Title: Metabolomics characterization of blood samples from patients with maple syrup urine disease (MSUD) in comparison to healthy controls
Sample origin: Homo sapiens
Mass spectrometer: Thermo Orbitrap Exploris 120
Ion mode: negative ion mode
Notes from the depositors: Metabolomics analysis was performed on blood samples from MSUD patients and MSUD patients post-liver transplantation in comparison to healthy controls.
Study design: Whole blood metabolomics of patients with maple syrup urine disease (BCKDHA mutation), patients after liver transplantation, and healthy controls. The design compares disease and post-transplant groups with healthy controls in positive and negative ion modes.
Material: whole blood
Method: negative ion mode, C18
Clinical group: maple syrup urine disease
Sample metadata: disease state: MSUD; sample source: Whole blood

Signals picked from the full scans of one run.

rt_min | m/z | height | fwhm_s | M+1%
3.65 | 197.0225 | 5.0e4 | 5 | -
3.65 | 152.9863 | 4.7e4 | 9 | -
3.66 | 220.0268 | 6.3e5 | 4 | -
3.66 | 176.0591 | 2.1e5 | 4 | -
3.66 | 264.0338 | 1.8e5 | 3 | -
3.66 | 265.0301 | 1.4e5 | 3 | -
3.66 | 145.0293 | 1.4e5 | 10 | -
3.66 | 364.8587 | 7.3e4 | 2 | -
3.66 | 121.0313 | 7.2e4 | 3 | -
3.66 | 609.2472 | 5.2e4 | 3 | -
3.66 | 221.0232 | 5.3e5 | 4 | -
3.66 | 260.8736 | 4.0e5 | 3 | -
3.66 | 151.0199 | 1.6e5 | 8 | -
3.66 | 235.0387 | 9.1e4 | 4 | -
3.66 | 205.9424 | 6.4e4 | 21 | -
3.66 | 152.0192 | 5.6e4 | 7 | -
3.66 | 112.9373 | 4.6e4 | 2 | -
3.66 | 278.0494 | 4.5e4 | 3 | -
3.66 | 522.7545 | 4.4e4 | 2 | -
3.67 | 232.0467 | 5.6e5 | 6 | -
3.67 | 233.0430 | 4.7e5 | 6 | -
3.67 | 581.2877 | 2.0e5 | 4 | 55
3.67 | 234.0424 | 1.1e5 | 4 | -
3.67 | 468.2390 | 8.3e4 | 4 | 45
3.67 | 153.0155 | 7.9e4 | 6 | -
3.67 | 402.8049 | 7.3e4 | 2 | -
3.67 | 209.0425 | 6.1e4 | 6 | -
3.67 | 132.0303 | 5.5e4 | 4 | -
3.67 | 364.9513 | 5.1e4 | 4 | -
3.67 | 418.7790 | 4.9e4 | 2 | -
3.67 | 559.2925 | 4.6e4 | 3 | -
3.67 | 378.2416 | 4.6e5 | 4 | 18
3.67 | 200.9451 | 1.9e5 | 4 | -
3.67 | 358.8410 | 1.6e5 | 2 | -
3.67 | 380.8230 | 1.2e5 | 2 | -
3.67 | 150.0235 | 1.1e5 | 6 | -
3.67 | 206.0504 | 7.6e4 | 5 | -
3.67 | 276.8475 | 6.9e4 | 4 | -
3.67 | 306.0767 | 6.3e4 | 4 | -
3.67 | 342.8766 | 6.3e4 | 4 | -
